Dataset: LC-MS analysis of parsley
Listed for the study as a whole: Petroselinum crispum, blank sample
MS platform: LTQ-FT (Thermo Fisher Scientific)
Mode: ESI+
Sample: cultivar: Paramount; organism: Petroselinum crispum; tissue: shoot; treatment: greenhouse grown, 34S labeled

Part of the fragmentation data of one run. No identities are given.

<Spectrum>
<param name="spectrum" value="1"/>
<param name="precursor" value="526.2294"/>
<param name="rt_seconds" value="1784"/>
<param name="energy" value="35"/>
<mass_to_charge>165.963 508.235 451.277 418.765 482.213 361.085 435.768 446.080 481.368 476.160</mass_to_charge>
<RelativeIntensity>1000 57 21 17 17 14 14 11 10 10</RelativeIntensity>
</Spectrum>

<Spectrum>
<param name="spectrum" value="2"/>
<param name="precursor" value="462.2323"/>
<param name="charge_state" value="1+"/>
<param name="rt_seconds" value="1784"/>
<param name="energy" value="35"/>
<mass_to_charge>166.065 134.951 296.693 444.177 206.987 363.161</mass_to_charge>
<RelativeIntensity>1000 64 48 16 14 10</RelativeIntensity>
</Spectrum>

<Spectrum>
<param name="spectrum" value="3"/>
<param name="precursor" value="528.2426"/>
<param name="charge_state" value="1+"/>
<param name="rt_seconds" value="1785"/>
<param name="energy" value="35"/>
<mass_to_charge>166.105 201.004 362.650 152.975 164.986 182.966 510.209 366.161 345.007 514.075 166.977 484.590 309.149</mass_to_charge>
<RelativeIntensity>1000 483 67 66 56 37 27 22 16 16 12 12 11</RelativeIntensity>
</Spectrum>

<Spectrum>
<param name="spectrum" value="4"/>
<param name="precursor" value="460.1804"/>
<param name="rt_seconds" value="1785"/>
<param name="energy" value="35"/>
<mass_to_charge>442.338 165.960 313.225 298.286 194.124 379.236 397.331 360.908 374.035 321.085 431.071 130.002 215.082 331.248 253.249 300.155 450.847 424.183</mass_to_charge>
<RelativeIntensity>1000 823 570 461 454 417 273 249 225 178 161 144 125 120 107 106 106 101</RelativeIntensity>
</Spectrum>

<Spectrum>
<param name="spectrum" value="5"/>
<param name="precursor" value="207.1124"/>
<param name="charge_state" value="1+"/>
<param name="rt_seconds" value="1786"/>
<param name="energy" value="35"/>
<mass_to_charge>189.023 163.071 151.053 133.027 147.057 144.967 161.046 119.043 88.978 128.826 143.059 171.067 85.030 165.031 137.093 149.073 114.911 177.066</mass_to_charge>
<RelativeIntensity>1000 621 583 287 204 197 180 130 121 114 112 81 65 59 52 49 46 37</RelativeIntensity>
</Spectrum>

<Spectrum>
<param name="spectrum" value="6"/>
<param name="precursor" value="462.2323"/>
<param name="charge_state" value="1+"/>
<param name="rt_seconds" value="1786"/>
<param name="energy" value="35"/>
<mass_to_charge>166.011 134.959 296.788</mass_to_charge>
<RelativeIntensity>1000 56 51</RelativeIntensity>
</Spectrum>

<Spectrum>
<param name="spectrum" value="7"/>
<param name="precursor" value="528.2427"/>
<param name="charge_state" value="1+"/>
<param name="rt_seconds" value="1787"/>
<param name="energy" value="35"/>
<mass_to_charge>165.999 167.015 310.796 512.187 328.386 184.910 292.998 203.113 368.183 491.852 190.930 168.175</mass_to_charge>
<RelativeIntensity>1000 158 88 50 28 22 20 19 13 12 11 10</RelativeIntensity>
</Spectrum>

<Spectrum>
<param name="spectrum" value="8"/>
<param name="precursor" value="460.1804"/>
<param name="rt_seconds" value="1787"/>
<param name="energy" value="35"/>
<mass_to_charge>166.129 194.132 379.242 297.084 442.199 328.227 259.123 361.210 129.887 331.211 416.422 437.299 335.289 298.308 248.974 425.149 414.903 372.932</mass_to_charge>
<RelativeIntensity>1000 290 261 261 231 196 171 158 151 122 107 96 92 92 92 85 83 82</RelativeIntensity>
</Spectrum>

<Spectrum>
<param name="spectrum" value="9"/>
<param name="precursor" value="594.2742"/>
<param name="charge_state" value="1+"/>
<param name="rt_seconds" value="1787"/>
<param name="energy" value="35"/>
<mass_to_charge>266.733 428.953 428.236 576.385 298.015 476.194 575.690 427.349 577.201 460.428 370.132 398.315 583.917 473.762 203.976 461.428 340.183 414.123</mass_to_charge>
<RelativeIntensity>1000 738 397 220 184 162 132 112 101 78 76 59 58 57 55 45 44 39</RelativeIntensity>
</Spectrum>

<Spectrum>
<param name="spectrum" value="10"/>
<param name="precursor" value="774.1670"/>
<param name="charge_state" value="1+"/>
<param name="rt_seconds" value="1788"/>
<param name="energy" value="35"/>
<mass_to_charge>645.089 570.171 699.279 756.154 558.240 681.323 576.194 627.018 516.140 542.168 552.166 698.673 569.477 310.142 336.005</mass_to_charge>
<RelativeIntensity>1000 315 145 81 47 33 30 25 24 23 17 16 16 13 11</RelativeIntensity>
</Spectrum>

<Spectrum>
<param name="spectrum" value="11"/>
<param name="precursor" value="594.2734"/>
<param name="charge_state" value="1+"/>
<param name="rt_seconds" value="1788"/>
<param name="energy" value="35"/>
<mass_to_charge>296.758 266.858 296.147 428.349 428.989 298.135 462.156 295.241 576.223 208.216 429.708 488.169</mass_to_charge>
<RelativeIntensity>1000 180 163 146 126 59 49 36 26 12 12 11</RelativeIntensity>
</Spectrum>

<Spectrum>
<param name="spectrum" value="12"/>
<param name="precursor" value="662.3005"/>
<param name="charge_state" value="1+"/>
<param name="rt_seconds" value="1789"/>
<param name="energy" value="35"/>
<mass_to_charge>643.935 299.033 280.996 294.682 263.111 368.432 346.961 329.009 442.915 497.152 460.265 256.873 202.924 541.260 311.122 478.330 377.118 213.158</mass_to_charge>
<RelativeIntensity>1000 370 335 298 273 267 237 175 171 161 152 107 93 91 90 87 82 82</RelativeIntensity>
</Spectrum>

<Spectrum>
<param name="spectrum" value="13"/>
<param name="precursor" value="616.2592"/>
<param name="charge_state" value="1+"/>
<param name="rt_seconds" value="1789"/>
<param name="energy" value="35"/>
<mass_to_charge>598.021 397.119 379.087 414.505 432.947 230.780 583.164 431.738 484.112 454.387 248.911 261.000 487.101 599.040 271.166 298.320 453.347 531.956</mass_to_charge>
<RelativeIntensity>1000 234 211 197 154 76 76 37 36 36 35 34 33 29 23 23 22 22</RelativeIntensity>
</Spectrum>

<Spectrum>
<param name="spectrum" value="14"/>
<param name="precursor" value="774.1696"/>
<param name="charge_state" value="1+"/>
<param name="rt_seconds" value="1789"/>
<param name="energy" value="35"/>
<mass_to_charge>645.166 570.159 699.259 756.082 558.168 644.165 681.026 627.173 552.194 542.177 698.511 516.211 576.164 447.175</mass_to_charge>
<RelativeIntensity>1000 311 144 87 48 32 31 23 23 22 17 16 16 12</RelativeIntensity>
</Spectrum>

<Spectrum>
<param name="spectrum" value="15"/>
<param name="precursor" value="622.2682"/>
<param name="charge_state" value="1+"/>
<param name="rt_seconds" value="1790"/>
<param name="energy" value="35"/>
<mass_to_charge>456.747 320.700 338.941 604.283 277.183 438.785 321.369 446.281 303.120 585.472 417.916 390.743 449.258 235.096 281.217 411.207 457.463 215.155</mass_to_charge>
<RelativeIntensity>1000 223 213 63 49 34 31 24 23 22 22 17 16 13 13 12 11 11</RelativeIntensity>
</Spectrum>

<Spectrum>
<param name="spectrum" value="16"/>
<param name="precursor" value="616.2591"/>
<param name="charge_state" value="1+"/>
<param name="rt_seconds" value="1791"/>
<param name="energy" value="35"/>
<mass_to_charge>598.194 396.965 432.803 597.561 379.133 248.828 230.966 414.897 594.129 599.492 435.999 184.878 454.300 274.972 304.880 552.083 178.964 361.295</mass_to_charge>
<RelativeIntensity>1000 308 231 221 207 203 146 98 48 40 35 32 30 29 24 21 20 19</RelativeIntensity>
</Spectrum>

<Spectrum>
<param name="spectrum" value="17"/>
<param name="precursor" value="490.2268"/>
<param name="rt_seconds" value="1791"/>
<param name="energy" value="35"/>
<mass_to_charge>166.027 163.020 324.952 446.368 471.992 328.216 354.136 291.711 343.196 166.882 266.200 375.142 444.377 361.199 381.957 457.993 303.104 359.302</mass_to_charge>
<RelativeIntensity>1000 327 170 158 150 72 63 55 54 53 46 46 45 44 43 40 40 39</RelativeIntensity>
</Spectrum>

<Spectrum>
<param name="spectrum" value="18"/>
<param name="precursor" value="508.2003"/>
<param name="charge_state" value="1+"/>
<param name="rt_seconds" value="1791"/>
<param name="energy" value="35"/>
<mass_to_charge>166.008 490.077 354.898 367.379 389.919 438.890 346.295 489.096 167.209 259.720 472.220 192.215 180.120 310.245 315.330 349.732 180.953 368.993</mass_to_charge>
<RelativeIntensity>1000 109 52 31 30 30 29 29 27 25 23 21 19 18 18 18 17 17</RelativeIntensity>
</Spectrum>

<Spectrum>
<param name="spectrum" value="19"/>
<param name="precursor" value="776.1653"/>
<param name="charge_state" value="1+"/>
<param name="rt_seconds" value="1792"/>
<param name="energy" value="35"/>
<mass_to_charge>647.122 572.075 701.157 758.161 560.200 683.167 518.206 629.271 645.326 543.700 544.325 578.228 554.276 338.056 415.193 713.048 449.172 570.221</mass_to_charge>
<RelativeIntensity>1000 397 169 112 65 39 25 20 20 19 19 18 15 12 12 12 12 12</RelativeIntensity>
</Spectrum>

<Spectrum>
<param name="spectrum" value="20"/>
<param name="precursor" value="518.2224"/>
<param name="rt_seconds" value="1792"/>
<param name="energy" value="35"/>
<mass_to_charge>166.024 334.956 299.008 501.320 317.064 352.976 500.267 499.529 388.351 281.115 508.383 375.420 386.081 319.233 252.215 457.375 214.925 483.155</mass_to_charge>
<RelativeIntensity>1000 294 168 136 108 107 68 58 43 42 41 27 27 20 20 19 19 19</RelativeIntensity>
</Spectrum>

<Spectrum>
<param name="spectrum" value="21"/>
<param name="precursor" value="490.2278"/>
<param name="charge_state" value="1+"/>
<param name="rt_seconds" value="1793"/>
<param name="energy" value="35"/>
<mass_to_charge>166.007 162.841 472.164 325.007 371.827 446.218 328.236 352.137 432.844 313.660 196.182 148.939 473.357 244.792 343.102 256.101 145.073 454.275</mass_to_charge>
<RelativeIntensity>1000 159 132 115 86 83 74 56 47 45 41 40 38 35 35 35 34 34</RelativeIntensity>
</Spectrum>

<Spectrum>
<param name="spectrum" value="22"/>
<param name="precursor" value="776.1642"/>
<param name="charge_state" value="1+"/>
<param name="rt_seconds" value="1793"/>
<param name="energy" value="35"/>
<mass_to_charge>647.098 572.220 701.178 758.100 571.544 560.191 309.986 629.215 683.181 544.190 518.252 554.151 233.102 645.182</mass_to_charge>
<RelativeIntensity>1000 286 171 93 54 38 28 23 21 17 17 16 15 12</RelativeIntensity>
</Spectrum>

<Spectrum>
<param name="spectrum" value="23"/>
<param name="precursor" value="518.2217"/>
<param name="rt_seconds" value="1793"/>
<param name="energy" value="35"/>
<mass_to_charge>166.055 334.973 299.118 501.291 352.998 389.280 316.672 173.000 508.768 500.053 232.806 298.332 464.388 342.223 369.652 474.540 275.217 377.865</mass_to_charge>
<RelativeIntensity>1000 181 140 104 75 66 62 46 33 33 32 29 27 25 24 19 18 18</RelativeIntensity>
</Spectrum>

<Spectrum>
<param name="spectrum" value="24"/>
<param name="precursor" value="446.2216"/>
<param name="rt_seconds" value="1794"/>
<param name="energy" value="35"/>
<mass_to_charge>437.360 166.128 428.311 398.748 386.422 284.194 429.370 400.209 351.353 432.482 326.184 375.258 235.910 133.956 154.142 411.254 297.007 204.146</mass_to_charge>
<RelativeIntensity>1000 923 549 366 304 290 259 246 236 226 210 177 172 158 133 127 121 101</RelativeIntensity>
</Spectrum>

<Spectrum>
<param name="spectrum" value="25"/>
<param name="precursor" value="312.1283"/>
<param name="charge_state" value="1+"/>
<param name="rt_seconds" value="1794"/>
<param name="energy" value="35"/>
<mass_to_charge>276.782 230.981 248.999 183.100 259.050 182.017 294.110 104.969 295.094 266.087 126.848 166.049</mass_to_charge>
<RelativeIntensity>1000 212 72 51 42 35 23 18 16 15 10 10</RelativeIntensity>
</Spectrum>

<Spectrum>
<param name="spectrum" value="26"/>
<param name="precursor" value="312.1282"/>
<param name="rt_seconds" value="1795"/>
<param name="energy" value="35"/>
<mass_to_charge>276.883 230.972 249.069 183.063 182.058 266.026 258.938 294.153 294.997 104.928 147.942 127.046 252.117 293.231 165.988</mass_to_charge>
<RelativeIntensity>1000 216 76 58 49 42 41 33 25 25 16 15 15 12 11</RelativeIntensity>
</Spectrum>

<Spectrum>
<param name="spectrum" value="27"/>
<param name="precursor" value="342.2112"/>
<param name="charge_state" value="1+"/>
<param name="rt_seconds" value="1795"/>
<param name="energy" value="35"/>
<mass_to_charge>134.974 324.110 116.918 297.126 324.973 179.937 314.380 306.240 162.909 178.973 110.013 144.929 162.047 282.964 300.713 155.915 298.026 279.261</mass_to_charge>
<RelativeIntensity>1000 291 134 87 70 44 36 31 29 25 19 16 15 14 12 12 11 11</RelativeIntensity>
</Spectrum>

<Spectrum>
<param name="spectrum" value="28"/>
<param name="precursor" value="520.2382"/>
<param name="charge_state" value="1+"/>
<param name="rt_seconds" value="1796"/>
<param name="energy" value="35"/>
<mass_to_charge>166.079 502.085 484.170 336.998 319.217 388.349 354.974 340.085 175.117 267.719 225.984 340.941 297.948 391.426 173.105 309.309 187.109 311.804</mass_to_charge>
<RelativeIntensity>1000 506 142 103 98 81 79 57 49 48 45 45 44 41 35 31 31 30</RelativeIntensity>
</Spectrum>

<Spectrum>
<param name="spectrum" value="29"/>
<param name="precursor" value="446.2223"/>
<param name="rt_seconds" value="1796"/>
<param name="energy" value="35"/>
<mass_to_charge>428.341 437.253 166.154 323.186 350.839 361.043 410.773 402.329 295.346 347.164 371.048 296.969 418.231 314.353 397.400 257.062 339.213 286.344</mass_to_charge>
<RelativeIntensity>1000 559 444 243 215 168 168 163 155 154 144 143 129 120 115 109 84 74</RelativeIntensity>
</Spectrum>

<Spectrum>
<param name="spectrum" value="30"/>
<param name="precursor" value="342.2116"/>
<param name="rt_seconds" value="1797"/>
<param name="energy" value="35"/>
<mass_to_charge>134.846 324.221 296.931 116.921 325.027 180.098 295.977 162.937 179.031 294.284 260.765 278.138 306.990 313.377</mass_to_charge>
<RelativeIntensity>1000 279 168 83 70 67 64 23 16 14 14 13 13 10</RelativeIntensity>
</Spectrum>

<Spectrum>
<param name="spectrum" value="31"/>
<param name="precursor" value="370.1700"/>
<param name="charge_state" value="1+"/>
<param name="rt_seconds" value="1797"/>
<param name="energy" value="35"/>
<mass_to_charge>334.985 352.201 191.002 352.950 299.013 190.105 162.875 316.791 324.145 173.059 333.794 149.118 341.368 221.200 258.097 296.960 231.067 148.021</mass_to_charge>
<RelativeIntensity>1000 520 489 354 254 205 184 158 113 106 84 82 68 63 59 57 41 40</RelativeIntensity>
</Spectrum>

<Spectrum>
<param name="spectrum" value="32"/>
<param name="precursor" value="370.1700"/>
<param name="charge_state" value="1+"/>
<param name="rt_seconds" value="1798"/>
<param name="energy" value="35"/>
<mass_to_charge>354.122 354.968 166.115 295.115 336.982 327.321 312.081 238.812 210.034 206.027 258.989 297.047 240.235 352.166 301.784 156.108 223.067 176.093</mass_to_charge>
<RelativeIntensity>1000 426 364 338 228 213 153 110 108 104 89 84 77 73 71 68 68 65</RelativeIntensity>
</Spectrum>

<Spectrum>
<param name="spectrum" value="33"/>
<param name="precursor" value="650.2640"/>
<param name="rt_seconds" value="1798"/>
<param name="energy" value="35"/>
<mass_to_charge>488.201 422.124 485.336 640.836 430.850 521.067 518.410 492.353 451.384 434.234 448.190 468.102 411.353 302.249 632.089 614.296 336.122 350.149</mass_to_charge>
<RelativeIntensity>1000 781 753 614 563 414 404 402 400 387 382 381 342 341 321 320 320 300</RelativeIntensity>
</Spectrum>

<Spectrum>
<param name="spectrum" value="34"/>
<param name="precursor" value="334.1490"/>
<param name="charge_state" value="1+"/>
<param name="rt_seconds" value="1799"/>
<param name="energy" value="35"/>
<mass_to_charge>136.961 180.039 316.073</mass_to_charge>
<RelativeIntensity>1000 26 10</RelativeIntensity>
</Spectrum>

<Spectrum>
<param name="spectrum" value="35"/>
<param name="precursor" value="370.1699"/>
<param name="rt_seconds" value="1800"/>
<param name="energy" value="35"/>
<mass_to_charge>334.884 352.865 191.056 352.139 299.107 190.092 316.821 334.066 173.003 324.204 162.943 310.275 232.981 208.137 189.143 325.081 338.252 328.107</mass_to_charge>
<RelativeIntensity>1000 715 572 412 202 163 154 138 115 79 78 69 67 55 53 40 35 34</RelativeIntensity>
</Spectrum>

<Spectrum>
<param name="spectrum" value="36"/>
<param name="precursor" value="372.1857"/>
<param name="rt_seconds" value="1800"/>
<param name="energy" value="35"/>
<mass_to_charge>354.213 294.778 355.083 166.129 258.746 210.067 325.943 337.111 174.982 363.130 282.328 192.088 290.786 242.211 222.763 258.077 240.002 336.033</mass_to_charge>
<RelativeIntensity>1000 567 511 340 319 209 194 191 160 153 137 123 116 113 108 108 98 93</RelativeIntensity>
</Spectrum>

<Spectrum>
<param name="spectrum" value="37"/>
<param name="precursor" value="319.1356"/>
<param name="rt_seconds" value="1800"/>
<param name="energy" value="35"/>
<mass_to_charge>156.945 301.063 185.083 283.256 291.331 309.324 237.929 273.281 172.027 161.130 179.040 219.231 245.269 172.881 155.950 117.097 288.979 259.162</mass_to_charge>
<RelativeIntensity>1000 204 76 31 30 28 20 19 17 17 15 14 13 13 12 11 10 10</RelativeIntensity>
</Spectrum>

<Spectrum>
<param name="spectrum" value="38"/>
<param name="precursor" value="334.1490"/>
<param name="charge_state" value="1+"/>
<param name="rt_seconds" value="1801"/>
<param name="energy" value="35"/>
<mass_to_charge>136.998 180.061 316.125 288.097</mass_to_charge>
<RelativeIntensity>1000 23 14 11</RelativeIntensity>
</Spectrum>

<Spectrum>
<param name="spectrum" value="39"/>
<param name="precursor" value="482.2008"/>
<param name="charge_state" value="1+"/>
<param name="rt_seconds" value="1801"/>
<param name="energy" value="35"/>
<mass_to_charge>166.053 320.039 464.195 284.284 317.031 302.228 465.307 463.564 353.242 274.116 445.735 227.167 293.196 148.959 361.285 335.258 438.103 416.473</mass_to_charge>
<RelativeIntensity>1000 107 97 79 62 37 26 24 20 20 20 19 17 16 16 15 14 13</RelativeIntensity>
</Spectrum>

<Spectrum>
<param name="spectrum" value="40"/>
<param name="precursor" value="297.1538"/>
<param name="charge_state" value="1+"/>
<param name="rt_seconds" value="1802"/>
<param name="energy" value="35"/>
<mass_to_charge>279.111 261.220 136.125 134.893 255.123 239.021 256.312 265.123 252.106 251.252 237.100 279.984 243.120 268.816 262.997 168.182 205.110 146.989</mass_to_charge>
<RelativeIntensity>1000 170 104 96 90 85 82 80 78 62 62 60 49 47 43 39 39 39</RelativeIntensity>
</Spectrum>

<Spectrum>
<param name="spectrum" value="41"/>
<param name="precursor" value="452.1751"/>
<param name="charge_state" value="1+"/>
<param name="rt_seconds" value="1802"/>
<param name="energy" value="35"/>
<mass_to_charge>291.231 320.211 319.150 237.067 302.811 267.015 305.266 272.199 272.931 434.255 318.235 435.178 333.736 416.204 390.744 164.967 321.192 323.011</mass_to_charge>
<RelativeIntensity>1000 134 67 54 41 37 33 33 30 28 26 24 20 20 19 17 17 12</RelativeIntensity>
</Spectrum>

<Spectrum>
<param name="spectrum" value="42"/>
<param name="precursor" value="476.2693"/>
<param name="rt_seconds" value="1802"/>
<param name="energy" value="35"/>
<mass_to_charge>269.083 430.905 166.131 458.245 296.971 329.169 310.101 328.052 278.799</mass_to_charge>
<RelativeIntensity>1000 84 79 36 18 16 12 12 11</RelativeIntensity>
</Spectrum>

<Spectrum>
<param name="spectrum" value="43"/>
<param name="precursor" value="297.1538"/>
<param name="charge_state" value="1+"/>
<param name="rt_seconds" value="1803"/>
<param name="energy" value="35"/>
<mass_to_charge>279.059 251.045 260.979 243.218 207.999 239.268 249.021 268.948 135.027 280.027 225.030 152.906 222.126 233.107 152.008 241.191 151.082 281.155</mass_to_charge>
<RelativeIntensity>1000 196 122 94 85 77 72 65 62 60 59 55 55 52 48 44 40 37</RelativeIntensity>
</Spectrum>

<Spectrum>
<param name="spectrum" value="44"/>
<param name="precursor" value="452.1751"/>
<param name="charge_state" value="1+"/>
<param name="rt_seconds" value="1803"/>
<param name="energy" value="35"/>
<mass_to_charge>291.214 319.328 320.367 434.043 290.343 237.084 321.103 408.362 272.992 287.132 416.210 305.227 435.257 443.011 272.106 299.221 390.281 388.008</mass_to_charge>
<RelativeIntensity>1000 186 153 55 53 42 37 29 29 28 22 19 18 18 17 15 15 14</RelativeIntensity>
</Spectrum>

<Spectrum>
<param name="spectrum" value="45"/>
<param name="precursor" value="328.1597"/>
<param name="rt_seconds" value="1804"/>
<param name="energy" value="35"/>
<mass_to_charge>148.954 310.348 135.018 311.053 131.018 265.053 121.058 268.290 269.156 117.001 296.104 319.048 166.163 299.773 215.975 293.038 282.343 134.066</mass_to_charge>
<RelativeIntensity>1000 749 410 135 117 110 91 80 79 76 66 63 61 56 55 53 52 52</RelativeIntensity>
</Spectrum>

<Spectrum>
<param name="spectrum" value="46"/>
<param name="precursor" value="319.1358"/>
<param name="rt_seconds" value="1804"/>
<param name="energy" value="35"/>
<mass_to_charge>157.022 301.147 185.078 283.309 291.347 229.086 300.233 178.917 265.170 155.068 252.906 283.950 273.070</mass_to_charge>
<RelativeIntensity>1000 191 48 34 30 20 19 17 16 15 12 11 10</RelativeIntensity>
</Spectrum>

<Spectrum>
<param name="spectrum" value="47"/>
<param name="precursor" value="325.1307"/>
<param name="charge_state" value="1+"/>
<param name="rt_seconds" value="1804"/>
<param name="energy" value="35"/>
<mass_to_charge>268.137 269.184 212.066 307.230 162.991 213.133 183.960</mass_to_charge>
<RelativeIntensity>1000 418 32 24 13 12 10</RelativeIntensity>
</Spectrum>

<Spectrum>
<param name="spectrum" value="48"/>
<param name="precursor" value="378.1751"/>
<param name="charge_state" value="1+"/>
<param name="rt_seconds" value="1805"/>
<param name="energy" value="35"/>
<mass_to_charge>360.867 180.891 360.108 137.078 216.194 348.098 369.261 324.969 359.190 217.064 307.211 265.055 363.057 342.112 343.037 277.174 288.059 273.003</mass_to_charge>
<RelativeIntensity>1000 375 238 124 98 71 63 46 42 39 35 33 32 26 24 23 21 20</RelativeIntensity>
</Spectrum>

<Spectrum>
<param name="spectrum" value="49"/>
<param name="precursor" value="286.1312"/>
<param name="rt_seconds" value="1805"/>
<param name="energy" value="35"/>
<mass_to_charge>268.874 268.065 121.929 124.061 251.056 243.137 240.154 197.102 225.146 254.085 210.209 122.934 164.946 277.112 270.072 238.127 183.114 174.813</mass_to_charge>
<RelativeIntensity>1000 793 408 217 204 143 107 98 93 89 89 79 72 67 65 54 54 53</RelativeIntensity>
</Spectrum>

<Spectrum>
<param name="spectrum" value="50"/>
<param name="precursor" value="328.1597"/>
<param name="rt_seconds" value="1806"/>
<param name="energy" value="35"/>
<mass_to_charge>148.952 134.984 292.337 311.230 251.970 131.014 296.779 117.008 283.343 271.268 166.084 215.844 103.018 109.130 274.965 162.100 284.982 175.019</mass_to_charge>
<RelativeIntensity>1000 233 225 105 89 78 69 58 46 38 32 32 30 28 28 27 25 24</RelativeIntensity>
</Spectrum>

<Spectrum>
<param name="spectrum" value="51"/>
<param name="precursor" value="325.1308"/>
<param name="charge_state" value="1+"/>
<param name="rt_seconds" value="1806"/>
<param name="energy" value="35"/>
<mass_to_charge>268.160 269.168 212.080 307.122 163.082</mass_to_charge>
<RelativeIntensity>1000 397 30 27 11</RelativeIntensity>
</Spectrum>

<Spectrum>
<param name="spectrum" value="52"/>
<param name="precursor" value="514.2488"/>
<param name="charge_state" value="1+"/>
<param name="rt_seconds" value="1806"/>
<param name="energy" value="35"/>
<mass_to_charge>496.194 352.182 502.755 220.195 382.031 206.234 393.078 398.853 394.251 316.842 439.281 368.125 252.139 334.120 368.761 380.283 449.290 184.947</mass_to_charge>
<RelativeIntensity>1000 237 180 169 163 146 139 131 125 110 103 102 92 92 70 69 69 68</RelativeIntensity>
</Spectrum>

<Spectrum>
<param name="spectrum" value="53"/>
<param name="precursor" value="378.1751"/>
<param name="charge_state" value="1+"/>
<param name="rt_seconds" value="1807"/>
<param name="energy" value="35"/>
<mass_to_charge>360.893 360.066 180.965 136.948 343.273 289.185 216.258 342.160 363.289 318.078 275.935 306.978 348.149 313.811 332.946 213.165 201.083 273.259</mass_to_charge>
<RelativeIntensity>1000 406 321 139 102 97 68 60 59 58 57 55 55 54 36 35 30 29</RelativeIntensity>
</Spectrum>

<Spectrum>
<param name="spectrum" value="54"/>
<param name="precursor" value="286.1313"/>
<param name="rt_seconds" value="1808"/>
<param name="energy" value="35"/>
<mass_to_charge>268.807 268.149 250.932 121.953 258.221 123.949 243.170 210.976 240.001 267.288 272.247 197.176 213.062 154.931 271.053 211.909 123.027 255.181</mass_to_charge>
<RelativeIntensity>1000 738 414 363 181 151 149 139 129 103 96 65 62 50 45 44 43 42</RelativeIntensity>
</Spectrum>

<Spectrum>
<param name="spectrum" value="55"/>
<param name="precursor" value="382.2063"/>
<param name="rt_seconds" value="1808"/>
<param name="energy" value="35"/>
<mass_to_charge>220.088 364.301 346.366 167.077 202.948 336.249 202.002 311.201 149.112 292.240 172.931 338.337 136.087 365.255 294.177 352.012 195.002 328.321</mass_to_charge>
<RelativeIntensity>1000 562 241 90 81 73 69 54 43 41 35 30 28 27 27 26 25 25</RelativeIntensity>
</Spectrum>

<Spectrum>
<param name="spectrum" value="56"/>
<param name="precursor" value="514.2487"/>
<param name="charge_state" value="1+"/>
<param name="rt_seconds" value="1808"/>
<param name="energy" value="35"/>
<mass_to_charge>496.306 205.914 352.156 368.191 383.231 379.875 398.956 220.137 456.879 392.921 478.830 439.800 450.422 426.187 361.156 467.974 317.101 320.733</mass_to_charge>
<RelativeIntensity>1000 559 463 416 318 315 211 208 176 159 129 128 122 112 104 103 92 85</RelativeIntensity>
</Spectrum>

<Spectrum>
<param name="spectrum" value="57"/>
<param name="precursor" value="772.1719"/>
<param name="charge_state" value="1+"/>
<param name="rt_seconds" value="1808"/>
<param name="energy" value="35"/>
<mass_to_charge>643.209 568.097 697.127 754.179 556.077 549.962 679.146 514.070 574.252 625.239 634.212 540.231 308.218 448.309 445.099 430.127</mass_to_charge>
<RelativeIntensity>1000 392 158 84 45 39 31 28 22 17 17 17 14 13 12 12</RelativeIntensity>
</Spectrum>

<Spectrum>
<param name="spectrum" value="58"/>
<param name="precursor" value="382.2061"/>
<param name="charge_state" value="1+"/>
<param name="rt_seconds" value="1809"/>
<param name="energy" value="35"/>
<mass_to_charge>220.163 364.228 328.363 346.244 373.182 167.084 313.059 233.213 351.816 337.072 347.029 184.852 246.212 320.753 322.176 350.124 231.293 196.167</mass_to_charge>
<RelativeIntensity>1000 798 216 160 150 148 121 99 88 88 86 64 62 61 59 55 52 49</RelativeIntensity>
</Spectrum>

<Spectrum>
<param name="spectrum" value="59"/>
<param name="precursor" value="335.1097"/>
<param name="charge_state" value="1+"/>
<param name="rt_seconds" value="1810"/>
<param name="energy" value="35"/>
<mass_to_charge>172.852 317.125 137.035 154.987 190.936 299.072 137.973 318.276 288.114 245.031 127.051 289.065 287.194 165.027 292.081 321.990 261.037 307.154</mass_to_charge>
<RelativeIntensity>1000 622 501 193 190 136 115 85 83 73 68 66 63 60 52 36 35 30</RelativeIntensity>
</Spectrum>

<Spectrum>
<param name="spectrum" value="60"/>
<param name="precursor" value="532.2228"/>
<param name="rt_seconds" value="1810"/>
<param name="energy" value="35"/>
<mass_to_charge>352.753 335.015 514.258 317.030 370.385 298.936 305.155 281.176 405.085 488.190 414.216 408.874 233.064 496.283 253.069 282.827 413.170 279.198</mass_to_charge>
<RelativeIntensity>1000 988 593 567 169 145 117 113 104 103 99 92 86 82 67 65 61 56</RelativeIntensity>
</Spectrum>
